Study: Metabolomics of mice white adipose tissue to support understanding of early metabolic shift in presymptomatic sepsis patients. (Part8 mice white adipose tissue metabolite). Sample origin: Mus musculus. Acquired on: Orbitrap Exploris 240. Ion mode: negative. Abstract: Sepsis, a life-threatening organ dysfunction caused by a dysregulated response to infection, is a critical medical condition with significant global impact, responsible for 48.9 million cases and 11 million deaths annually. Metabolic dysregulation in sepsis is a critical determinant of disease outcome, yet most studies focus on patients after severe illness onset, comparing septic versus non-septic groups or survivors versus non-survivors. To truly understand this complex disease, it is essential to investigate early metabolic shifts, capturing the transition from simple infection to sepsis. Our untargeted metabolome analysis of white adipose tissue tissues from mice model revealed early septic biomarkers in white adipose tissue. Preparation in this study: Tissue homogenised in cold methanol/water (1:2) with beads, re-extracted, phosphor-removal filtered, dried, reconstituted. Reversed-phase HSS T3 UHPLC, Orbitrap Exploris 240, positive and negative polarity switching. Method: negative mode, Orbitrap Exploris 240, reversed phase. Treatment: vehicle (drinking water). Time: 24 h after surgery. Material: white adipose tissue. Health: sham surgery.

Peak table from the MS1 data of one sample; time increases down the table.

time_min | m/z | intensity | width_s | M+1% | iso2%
13.96 | 199.887 | 3.8e4 | 42 | - | -
13.96 | 157.863 | 3.7e4 | 6 | - | -
13.96 | 541.824 | 3.2e4 | 11 | - | -
13.97 | 191.932 | 5.8e4 | 35 | - | -
13.97 | 224.909 | 4.7e4 | 34 | - | -
13.97 | 407.879 | 3.3e4 | 14 | - | -
13.98 | 130.984 | 3.4e4 | 13 | - | -
13.98 | 582.881 | 3.3e4 | 39 | - | -
13.98 | 208.977 | 3.1e4 | 14 | - | -
13.98 | 128.871 | 2.8e4 | 19 | - | -
14.00 | 219.951 | 1.2e5 | 18 | - | -
14.00 | 246.908 | 3.7e4 | 9 | - | -
14.00 | 271.874 | 3.5e4 | 24 | - | -
14.00 | 756.740 | 3.1e4 | 15 | - | -
14.00 | 250.884 | 3.0e4 | 7 | - | -
14.01 | 189.889 | 4.8e4 | 49 | - | -
14.01 | 164.895 | 4.7e4 | 12 | - | -
14.01 | 517.779 | 3.9e4 | 13 | - | -
14.01 | 394.818 | 3.2e4 | 11 | - | -
14.01 | 330.899 | 3.2e4 | 5 | - | -
14.01 | 328.891 | 3.0e4 | 5 | - | -
14.01 | 337.876 | 2.8e4 | 9 | - | -
14.02 | 104.929 | 4.7e4 | 61 | - | -
14.02 | 203.074 | 3.3e4 | 13 | - | -
14.02 | 324.908 | 3.2e4 | 15 | - | -
14.03 | 624.707 | 4.8e4 | 34 | - | -
14.03 | 308.864 | 4.5e4 | 29 | - | -
14.03 | 624.755 | 4.4e4 | 40 | - | -
14.03 | 617.767 | 3.8e4 | 14 | - | -
14.03 | 168.836 | 3.7e4 | 25 | - | -
14.04 | 147.935 | 3.5e4 | 11 | - | -
14.04 | 673.706 | 2.9e4 | 11 | - | -
14.05 | 519.778 | 4.5e4 | 19 | - | -
14.05 | 544.818 | 4.5e4 | 17 | - | -
14.05 | 178.904 | 3.7e4 | 16 | - | -
14.05 | 344.864 | 3.4e4 | 11 | - | -
14.06 | 89.941 | 4.0e4 | 97 | - | -
14.06 | 507.876 | 3.4e4 | 22 | - | -
14.06 | 256.921 | 3.0e4 | 4 | - | -
14.06 | 284.878 | 2.9e4 | 6 | - | -
14.07 | 462.878 | 6.2e4 | 5 | - | -
14.07 | 527.808 | 4.2e4 | 11 | - | -
14.07 | 860.677 | 3.8e4 | 8 | - | -
14.07 | 262.858 | 3.5e4 | 19 | - | -
14.07 | 166.994 | 3.5e4 | 7 | - | -
14.07 | 260.902 | 3.4e4 | 6 | - | -
14.07 | 437.814 | 3.4e4 | 16 | - | -
14.07 | 525.772 | 3.4e4 | 8 | - | -
14.07 | 287.939 | 2.8e4 | 5 | - | -
14.08 | 102.933 | 6.6e4 | 4 | - | -
14.08 | 112.988 | 3.8e4 | 5 | - | -
14.08 | 318.891 | 3.2e4 | 5 | - | -
14.08 | 539.825 | 3.1e4 | 8 | - | -
14.11 | 312.836 | 6.5e4 | 13 | - | -
14.11 | 285.853 | 4.2e4 | 8 | - | -
14.11 | 235.827 | 4.2e4 | 6 | - | -
14.11 | 251.915 | 3.9e4 | 33 | - | -
14.11 | 657.717 | 3.8e4 | 3 | - | -
14.11 | 202.929 | 3.8e4 | 23 | - | -
14.11 | 165.894 | 3.7e4 | 7 | - | -
14.11 | 131.944 | 3.6e4 | 19 | - | -
14.11 | 182.902 | 3.2e4 | 30 | - | -
14.11 | 561.865 | 3.2e4 | 15 | - | -
14.11 | 482.811 | 2.9e4 | 23 | - | -
14.11 | 239.067 | 2.8e4 | 5 | - | -
14.12 | 290.890 | 3.8e4 | 51 | - | -
14.12 | 598.854 | 3.4e4 | 7 | - | -
14.12 | 778.710 | 2.9e4 | 5 | - | -
14.12 | 209.928 | 2.7e4 | 5 | - | -
14.13 | 349.903 | 5.9e4 | 8 | - | -
14.14 | 678.796 | 3.9e4 | 6 | - | -
14.14 | 690.749 | 3.7e4 | 9 | - | -
14.14 | 193.997 | 3.5e4 | 6 | - | -
14.14 | 481.793 | 3.1e4 | 12 | - | -
14.14 | 333.865 | 3.1e4 | 12 | - | -
14.14 | 538.802 | 2.8e4 | 11 | - | -
14.15 | 102.934 | 7.0e4 | 12 | - | -
14.15 | 119.033 | 3.8e4 | 11 | - | -
14.15 | 616.769 | 3.5e4 | 5 | - | -
14.15 | 541.824 | 3.5e4 | 18 | - | -
14.15 | 102.957 | 2.9e4 | 4 | - | -
14.16 | 209.919 | 4.4e4 | 9 | - | -
14.16 | 250.884 | 3.7e4 | 5 | - | -
14.16 | 157.863 | 3.3e4 | 8 | - | -
14.16 | 597.790 | 2.9e4 | 7 | - | -
14.16 | 321.872 | 2.8e4 | 15 | - | -
14.17 | 557.871 | 3.8e4 | 64 | - | -
14.17 | 669.750 | 3.1e4 | 16 | - | -
14.18 | 340.203 | 3.2e4 | 3 | - | -
14.18 | 407.879 | 3.2e4 | 9 | - | -
14.19 | 672.780 | 4.6e4 | 18 | - | -
14.19 | 186.888 | 3.6e4 | 50 | - | -
14.19 | 306.908 | 3.6e4 | 12 | - | -
14.19 | 522.776 | 3.3e4 | 12 | - | -
14.19 | 324.846 | 3.1e4 | 7 | - | -
14.20 | 517.780 | 4.2e4 | 14 | - | -
14.20 | 657.717 | 2.9e4 | 11 | - | -
14.21 | 327.832 | 3.8e4 | 5 | - | -
14.21 | 266.896 | 3.6e4 | 16 | - | -
14.23 | 248.922 | 3.7e4 | 32 | - | -
14.23 | 276.896 | 3.6e4 | 16 | - | -
14.23 | 191.843 | 3.3e4 | 18 | - | -
14.24 | 462.878 | 7.1e4 | 9 | - | -
14.24 | 328.890 | 2.9e4 | 6 | - | -
14.25 | 654.806 | 4.5e4 | 23 | - | -
14.25 | 233.890 | 4.4e4 | 16 | - | -
14.25 | 468.817 | 3.5e4 | 9 | - | -
14.25 | 556.720 | 3.5e4 | 22 | - | -
14.25 | 544.819 | 3.3e4 | 13 | - | -
14.25 | 748.724 | 3.2e4 | 5 | - | -
14.25 | 173.876 | 3.2e4 | 5 | - | -
14.25 | 244.884 | 3.2e4 | 52 | - | -
14.25 | 488.807 | 2.9e4 | 5 | - | -
14.26 | 219.951 | 1.2e5 | 16 | - | -
14.26 | 284.878 | 5.4e4 | 11 | - | -
14.26 | 158.939 | 4.8e4 | 31 | - | -
14.26 | 199.851 | 3.9e4 | 13 | - | -
14.26 | 174.952 | 3.8e4 | 28 | - | -
14.26 | 146.884 | 3.4e4 | 25 | - | -
14.26 | 127.942 | 3.2e4 | 9 | - | -
14.26 | 235.827 | 3.0e4 | 8 | - | -
14.26 | 189.940 | 2.9e4 | 7 | - | -
14.27 | 201.867 | 4.4e4 | 18 | - | -
14.27 | 319.890 | 4.3e4 | 15 | - | -
14.27 | 778.711 | 3.9e4 | 5 | - | -
14.27 | 598.854 | 3.4e4 | 6 | - | -
14.28 | 231.871 | 4.6e4 | 78 | - | -
14.28 | 100.953 | 4.3e4 | 10 | - | -
14.28 | 178.961 | 3.4e4 | 3 | - | -
14.28 | 167.924 | 2.8e4 | 5 | - | -
14.29 | 147.942 | 3.6e4 | 53 | - | -
14.29 | 147.939 | 3.6e4 | 39 | - | -
14.29 | 101.981 | 3.6e4 | 12 | - | -
14.29 | 259.872 | 3.3e4 | 6 | - | -
14.29 | 136.892 | 3.0e4 | 4 | - | -
14.29 | 256.868 | 2.7e4 | 11 | - | -
14.30 | 624.708 | 3.7e4 | 10 | - | -
14.30 | 224.909 | 3.3e4 | 5 | - | -
14.30 | 262.858 | 2.7e4 | 5 | - | -
14.31 | 463.890 | 4.3e4 | 12 | - | -
14.31 | 149.004 | 4.0e4 | 12 | - | -
14.31 | 123.911 | 3.9e4 | 11 | - | -
14.31 | 246.908 | 3.7e4 | 12 | - | -
14.31 | 793.690 | 3.2e4 | 11 | - | -
14.33 | 220.945 | 3.3e4 | 9 | - | -
14.33 | 728.811 | 3.0e4 | 7 | - | -
14.34 | 288.937 | 5.6e4 | 24 | - | -
14.34 | 159.878 | 3.0e4 | 8 | - | -
14.35 | 297.925 | 4.2e4 | 48 | - | -
14.35 | 266.897 | 3.5e4 | 3 | - | -
14.35 | 426.103 | 3.3e4 | 8 | - | -
14.35 | 539.825 | 2.8e4 | 15 | - | -
14.36 | 503.156 | 7.9e4 | 10 | - | -
14.36 | 579.812 | 3.4e4 | 16 | - | -
14.37 | 102.933 | 7.3e4 | 11 | - | -
14.37 | 500.155 | 4.1e4 | 13 | - | -
14.37 | 136.872 | 3.8e4 | 38 | - | -
14.37 | 147.935 | 3.2e4 | 15 | - | -
14.37 | 165.894 | 3.1e4 | 4 | - | -
14.38 | 474.781 | 3.8e4 | 13 | - | -
14.38 | 594.838 | 3.6e4 | 6 | - | -
14.38 | 553.876 | 3.4e4 | 40 | - | -
14.38 | 464.880 | 2.8e4 | 7 | - | -
14.38 | 330.827 | 2.8e4 | 5 | - | -
14.39 | 456.132 | 8.2e4 | 16 | - | -
14.39 | 445.239 | 6.2e4 | 15 | - | -
14.39 | 465.166 | 5.6e4 | 9 | - | -
14.39 | 398.887 | 4.2e4 | 15 | - | -
14.39 | 414.851 | 4.0e4 | 57 | - | -
14.39 | 493.819 | 2.8e4 | 9 | - | -
14.40 | 502.157 | 4.0e4 | 8 | - | -
14.40 | 417.848 | 3.9e4 | 21 | - | -
14.40 | 305.870 | 3.8e4 | 93 | - | -
14.40 | 497.156 | 3.6e4 | 9 | - | -
14.40 | 327.906 | 3.5e4 | 34 | - | -
14.40 | 174.961 | 2.7e4 | 8 | - | -
14.41 | 454.135 | 1.4e5 | 14 | - | -
14.41 | 444.879 | 3.8e4 | 8 | - | -
14.41 | 293.179 | 3.5e4 | 16 | - | -
14.41 | 541.824 | 3.3e4 | 10 | - | -
14.42 | 475.196 | 7.5e4 | 12 | - | -
14.42 | 470.198 | 7.5e4 | 12 | 46 | -
14.42 | 712.459 | 5.8e4 | 11 | - | -
14.42 | 446.103 | 5.6e4 | 19 | - | -
14.42 | 452.181 | 5.3e4 | 12 | - | -
14.42 | 419.240 | 4.2e4 | 5 | - | -
14.42 | 306.908 | 3.9e4 | 10 | - | -
14.42 | 203.074 | 3.4e4 | 5 | - | -
14.42 | 134.875 | 3.2e4 | 5 | - | -
14.43 | 450.184 | 1.3e5 | 12 | - | -
14.43 | 466.161 | 7.7e4 | 15 | - | -
14.43 | 487.170 | 7.0e4 | 13 | - | -
14.43 | 444.106 | 6.5e4 | 13 | - | -
14.43 | 501.155 | 5.0e4 | 15 | - | -
14.43 | 257.920 | 4.4e4 | 86 | - | -
14.43 | 346.864 | 4.0e4 | 40 | - | -
14.43 | 308.864 | 3.6e4 | 14 | - | -
14.43 | 172.830 | 3.6e4 | 16 | - | -
14.43 | 186.888 | 3.5e4 | 22 | - | -
14.43 | 410.198 | 3.5e4 | 7 | - | -
